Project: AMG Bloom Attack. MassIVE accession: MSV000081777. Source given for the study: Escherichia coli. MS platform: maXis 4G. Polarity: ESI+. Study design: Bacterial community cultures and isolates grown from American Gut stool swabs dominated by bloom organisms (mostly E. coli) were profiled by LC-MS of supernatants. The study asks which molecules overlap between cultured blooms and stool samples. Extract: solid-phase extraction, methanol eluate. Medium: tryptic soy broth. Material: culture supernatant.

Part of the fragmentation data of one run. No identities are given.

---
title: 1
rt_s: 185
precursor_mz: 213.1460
Mz: [84.9610,86.0947,98.0416,139.1311,143.9959,149.1340,149.9389,152.0935,171.1165,183.1520,185.1627,186.1743,187.1232,211.0840,211.1471,213.1461]
y: [17,38,18,15,26,9,16,16,15,13,22,12,16,11,13,1000]

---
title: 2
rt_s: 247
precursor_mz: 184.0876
Mz: [86.0980,90.9401,99.9460,101.9482,105.0352,113.9611,123.0797,125.0916,126.9770,130.9697,141.9557,143.9794,143.9961,148.9752,155.1215,159.9334,159.9726,161.0731,162.0056,165.0907,176.0719,177.9806]
y: [264,98,138,110,118,224,106,98,106,118,201,114,150,201,244,118,1000,331,217,146,154,138]

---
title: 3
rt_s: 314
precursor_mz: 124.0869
Mz: [84.9601,124.0853]
y: [86,1000]

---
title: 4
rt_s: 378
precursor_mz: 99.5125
Mz: [78.9982,88.0036,97.0102,98.0072]
y: [209,1000,581,344]

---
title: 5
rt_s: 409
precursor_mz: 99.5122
Mz: [79.9953,88.0044,89.0022,97.0081,97.1347,98.0072]
y: [141,554,153,1000,136,328]

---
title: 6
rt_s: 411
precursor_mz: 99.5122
Mz: [79.0038,87.0074,88.0059,88.9870,88.9993,97.0083,98.0065]
y: [178,115,300,103,126,1000,126]

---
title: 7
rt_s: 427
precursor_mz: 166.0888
Mz: [84.9530,91.0444,107.0445,115.9615,120.0798,124.0838,124.1328,125.0658,139.1215,144.0767,150.0604,162.0070]
y: [66,64,64,90,1000,322,31,102,84,69,59,69]

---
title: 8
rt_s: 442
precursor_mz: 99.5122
Mz: [88.0037,89.0031,97.0084,97.0538,98.0067]
y: [750,143,1000,85,125]

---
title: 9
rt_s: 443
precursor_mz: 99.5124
Mz: [75.9471,88.0055,97.0092,97.0380,98.0070]
y: [83,125,1000,133,116]

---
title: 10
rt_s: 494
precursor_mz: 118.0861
Mz: [94.9439,118.0850]
y: [155,1000]

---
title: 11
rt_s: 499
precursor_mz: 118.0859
Mz: [105.9355,118.0848]
y: [66,1000]

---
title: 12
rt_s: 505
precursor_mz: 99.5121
Mz: [97.0099]
y: [1000]

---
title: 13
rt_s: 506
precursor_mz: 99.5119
Mz: [74.9401,78.9986,88.0046,97.0110,98.0071]
y: [141,149,408,1000,126]

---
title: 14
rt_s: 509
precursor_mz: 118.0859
Mz: [94.9380,118.0860]
y: [69,1000]

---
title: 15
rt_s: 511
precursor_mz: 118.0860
Mz: [76.9305,118.0848]
y: [57,1000]

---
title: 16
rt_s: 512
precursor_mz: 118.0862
Mz: [76.9334,94.9413,100.0743,118.0842]
y: [101,122,63,1000]

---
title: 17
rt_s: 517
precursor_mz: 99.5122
Mz: [88.0031,97.0090,98.0085]
y: [88,1000,113]

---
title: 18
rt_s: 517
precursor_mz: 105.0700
Mz: [103.0523,105.0688]
y: [64,1000]

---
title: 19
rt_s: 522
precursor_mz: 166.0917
Mz: [80.9494,83.0573,84.0436,91.0565,107.0597,107.0850,120.0810,121.0834,124.0661,124.0858,125.0661,125.9837,131.0592,145.0450,150.0520,166.0945]
y: [90,184,86,120,83,68,688,113,124,568,68,94,86,71,94,1000]

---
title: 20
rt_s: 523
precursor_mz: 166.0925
Mz: [79.0481,84.0437,103.0550,107.0628,120.0790,121.0836,122.1163,124.0386,124.0860,125.0645,125.0802,126.0544,139.1284,149.0729,150.0998]
y: [173,143,163,128,924,235,77,122,1000,117,158,138,168,87,138]

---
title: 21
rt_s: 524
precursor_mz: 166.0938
Mz: [80.0520,80.9489,86.0565,96.0463,102.9377,106.0603,107.0445,118.0384,120.0798,124.0454,124.0844,125.0704,125.0893,132.0651,135.9541,139.1194,148.0896,166.0955]
y: [102,61,98,122,94,98,159,114,796,53,625,114,82,94,57,86,86,1000]

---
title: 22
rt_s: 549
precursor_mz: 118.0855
Mz: [88.0002,94.9477,118.0843]
y: [132,99,1000]

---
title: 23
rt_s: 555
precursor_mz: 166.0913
Mz: [84.0441,103.0533,115.9650,120.0475,120.0799,121.0854,124.0860,125.0730,131.0491,138.1143,139.1182,148.0522,148.0759,149.0555,166.0940]
y: [24,76,23,25,1000,49,407,35,44,30,25,28,29,43,314]

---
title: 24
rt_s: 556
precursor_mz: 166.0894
Mz: [79.0483,82.0315,82.0602,83.0566,85.0413,93.0506,93.0718,97.0779,103.0558,107.0500,120.0803,121.0816,123.0890,124.0863,125.0814,126.0947,131.0509,141.9698,148.0897]
y: [39,31,33,31,36,30,26,29,112,59,1000,67,35,344,51,27,21,21,50]

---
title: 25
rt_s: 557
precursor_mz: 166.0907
Mz: [103.0477,107.0497,120.0512,120.0803,121.0759,124.0865,125.0736,131.0547,139.0853,149.0371,149.0599,149.0860,155.9717,166.0899]
y: [95,53,67,1000,46,625,110,61,46,57,38,36,44,523]

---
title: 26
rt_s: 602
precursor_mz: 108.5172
Mz: [78.9983,80.9278,81.9454,86.0040,87.0029,88.0004,88.9427,96.0051,97.0093,98.0068,99.9846,100.0129,105.0154,106.0129]
y: [243,71,134,142,782,163,121,439,561,176,50,151,134,1000]

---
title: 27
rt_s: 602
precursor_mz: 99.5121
Mz: [78.9991,87.0022,88.0046,89.0038,92.9444,96.0038,97.0088,98.0071]
y: [85,33,361,42,26,22,1000,287]

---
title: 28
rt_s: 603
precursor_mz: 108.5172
Mz: [76.9996,77.9992,86.0064,87.0038,95.0115,96.0092,97.0095,105.0140,106.0141]
y: [26,42,104,763,74,1000,53,116,59]

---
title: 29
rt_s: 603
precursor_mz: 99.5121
Mz: [74.9344,76.9346,77.9997,83.9978,87.0044,88.0036,88.1236,90.9452,91.0793,96.0094,96.9702,97.0084,97.9798,98.0068]
y: [50,35,53,46,353,463,47,72,43,476,40,1000,44,198]

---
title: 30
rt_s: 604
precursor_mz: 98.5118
Mz: [77.9998,78.9981,86.0063,87.0038,88.0044,90.9457,96.0090,97.0088]
y: [62,21,51,1000,43,35,693,126]

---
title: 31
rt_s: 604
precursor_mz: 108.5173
Mz: [77.9981,82.9965,85.9545,86.0054,87.0041,90.9458,95.0125,96.0089,96.0981,97.0114,98.0137,99.0117,99.9470,105.0125]
y: [120,24,20,156,1000,43,211,996,28,73,47,42,97,95]

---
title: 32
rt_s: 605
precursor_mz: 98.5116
Mz: [77.9982,86.0066,87.0035,88.0067,88.0227,90.9474,95.0119,96.0089,97.0091]
y: [46,22,1000,40,27,68,30,995,87]

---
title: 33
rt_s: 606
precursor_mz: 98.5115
Mz: [77.9979,86.0088,87.0038,87.0516,90.9443,95.0099,96.0088,97.0095]
y: [56,27,976,33,30,86,1000,53]

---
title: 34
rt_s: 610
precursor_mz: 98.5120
Mz: [77.9996,82.9967,86.0059,87.0038,88.0068,90.9468,95.0118,96.0093,97.0100]
y: [24,28,30,967,23,20,99,1000,68]

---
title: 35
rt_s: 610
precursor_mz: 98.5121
Mz: [77.9989,86.0051,87.0045,90.9489,95.0133,96.0096]
y: [46,24,1000,48,67,995]

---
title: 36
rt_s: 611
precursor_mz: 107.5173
Mz: [84.9995,86.0061,87.0044,93.0186,95.0102,96.0079,97.9523,104.0154]
y: [82,1000,858,147,711,884,185,276]

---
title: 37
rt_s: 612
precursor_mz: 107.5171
Mz: [86.0067,86.9309,87.0050,88.9536,95.0120,96.0093,97.9535,104.0174]
y: [834,104,1000,66,975,697,125,125]

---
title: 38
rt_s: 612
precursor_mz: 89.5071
Mz: [77.9987,86.0058,87.0041]
y: [90,51,1000]

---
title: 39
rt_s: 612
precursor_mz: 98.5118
Mz: [77.9983,86.0049,87.0040,90.9466,95.0108,96.0088]
y: [64,37,1000,32,26,894]

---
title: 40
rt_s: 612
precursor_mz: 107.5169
Mz: [86.0061,87.0027,87.0756,90.9489,93.0219,95.0123,96.0090,96.1036,98.0147,98.9507,102.1031,104.0149]
y: [528,589,39,106,164,1000,794,64,108,83,47,67]

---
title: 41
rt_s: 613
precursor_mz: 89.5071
Mz: [77.9980,86.0059,87.0038]
y: [58,39,1000]

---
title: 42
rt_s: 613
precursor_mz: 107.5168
Mz: [76.9978,77.0368,79.0515,86.0062,87.0037,88.9288,90.9472,93.0204,95.0115,96.0084,98.0156,99.9469,104.0140,105.9560]
y: [51,31,36,1000,451,91,38,60,792,400,43,28,55,56]

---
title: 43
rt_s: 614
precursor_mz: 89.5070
Mz: [77.9982,86.0056,87.0038,88.0053]
y: [69,42,1000,30]

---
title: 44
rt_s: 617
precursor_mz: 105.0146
Mz: [86.0063,101.0173,103.0594]
y: [1000,583,583]

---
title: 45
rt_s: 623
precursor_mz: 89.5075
Mz: [77.9994,86.0062,86.9784,87.0037,88.0059]
y: [38,42,20,1000,21]

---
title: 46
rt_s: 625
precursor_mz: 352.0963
Mz: [99.9551,135.0949,157.9969,159.9901,169.9955,187.0201,188.0029,194.1371,243.0089,243.0438,284.0206,285.0870,287.0252,287.1056,307.0534,323.3682,327.0803,328.8568,329.0759,330.0790,331.0815,341.3930]
y: [60,62,60,77,60,60,62,60,60,116,71,141,137,83,107,90,66,73,1000,167,94,62]

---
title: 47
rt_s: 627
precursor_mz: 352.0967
Mz: [140.1336,173.0031,186.9786,195.0226,210.0091,224.8599,227.0122,229.1029,234.9713,246.0145,259.0179,270.9168,271.8495,274.8580,285.0900,299.0684,304.8798,311.0740,314.0364,319.9098,329.0828,332.8678]
y: [121,113,150,154,178,121,215,125,113,125,117,130,146,121,255,113,134,109,142,130,1000,134]

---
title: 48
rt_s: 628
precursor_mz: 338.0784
Mz: [84.9606,108.0836,141.9571,149.9383,185.0049,190.0271,197.1053,202.8300,205.0098,217.1385,245.0213,247.9051,271.0726,285.0631,287.0618,313.0889,315.0230,315.0640,316.0760,331.1112,332.0706,333.1423]
y: [149,139,209,129,134,159,139,139,139,154,154,134,413,164,154,194,333,1000,159,299,144,159]

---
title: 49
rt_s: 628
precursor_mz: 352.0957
Mz: [146.0329,169.0080,172.9590,187.0227,195.0164,209.0070,213.1349,228.8950,240.9400,248.8341,256.9862,258.9686,283.0384,284.0581,285.1107,287.0352,311.0851,327.0883,329.0832,330.0858,331.8617,338.3427]
y: [146,159,126,171,211,179,122,122,199,134,138,159,146,183,211,219,187,154,1000,398,195,142]

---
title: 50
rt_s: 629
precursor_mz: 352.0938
Mz: [143.9369,153.0650,169.0073,177.0718,207.8804,208.9860,209.0077,216.8349,238.9893,242.8705,283.0075,283.0591,284.0807,285.0845,287.0016,299.0615,303.1008,308.7175,329.0779,330.0729,332.0700,347.0695]
y: [105,201,114,105,170,109,144,135,135,249,109,118,118,231,153,131,127,118,1000,109,109,214]

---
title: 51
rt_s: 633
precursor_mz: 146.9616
Mz: [86.0634,89.9437,90.9472,97.0056,100.9908,107.9465,115.9888,118.0686,118.9423,118.9742,122.0187,123.9636,124.0162,127.0138,128.9500,130.0048,130.9670,136.0148,142.0358,143.0200,144.0354,146.9625]
y: [134,103,234,100,87,125,87,293,206,84,137,349,237,115,467,103,150,97,90,90,97,1000]

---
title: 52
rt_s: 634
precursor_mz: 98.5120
Mz: [77.0015,77.9954,87.0043,90.9483,94.0130,96.0097,96.0836]
y: [56,46,1000,35,67,595,22]

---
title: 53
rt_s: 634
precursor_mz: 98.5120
Mz: [84.9682,87.0040,88.0075,96.0080]
y: [70,1000,76,625]

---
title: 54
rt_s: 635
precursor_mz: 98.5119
Mz: [77.9991,86.9299,87.0040,87.0324,96.0094]
y: [87,57,1000,90,361]

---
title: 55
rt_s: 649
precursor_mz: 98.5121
Mz: [86.0070,87.0044,95.0164,96.0108]
y: [240,1000,185,670]

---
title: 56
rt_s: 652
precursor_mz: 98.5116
Mz: [81.9355,87.0032,90.9463,95.0987,96.0094]
y: [64,1000,68,47,534]

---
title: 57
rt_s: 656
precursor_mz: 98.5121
Mz: [86.0081,87.0041,87.0435,96.0078]
y: [122,966,61,1000]

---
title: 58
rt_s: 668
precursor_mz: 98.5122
Mz: [87.0038,95.9882,96.0104]
y: [1000,87,830]

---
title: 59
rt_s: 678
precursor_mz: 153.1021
Mz: [87.0436,110.0833,118.0106,119.0161,123.0715,123.0898,124.0604,124.1011,126.0707,129.9408,133.9235,135.0312,135.0892,137.0270,142.0394,149.9824,153.0995]
y: [78,117,114,85,89,285,60,125,50,117,82,100,306,57,132,68,1000]

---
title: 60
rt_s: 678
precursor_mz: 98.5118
Mz: [86.9454,87.0029,87.9998,88.9403,90.9486,96.0101]
y: [129,1000,147,147,83,949]

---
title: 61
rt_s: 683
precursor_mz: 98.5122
Mz: [87.0041,88.0014,90.9533,96.0090]
y: [623,57,98,1000]

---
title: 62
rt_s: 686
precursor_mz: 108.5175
Mz: [77.9962,86.0051,87.0026,95.0122,96.0088]
y: [138,130,1000,292,793]

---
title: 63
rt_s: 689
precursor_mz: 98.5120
Mz: [77.9977,87.0050,87.2265,96.0090,98.5117]
y: [216,1000,144,923,428]
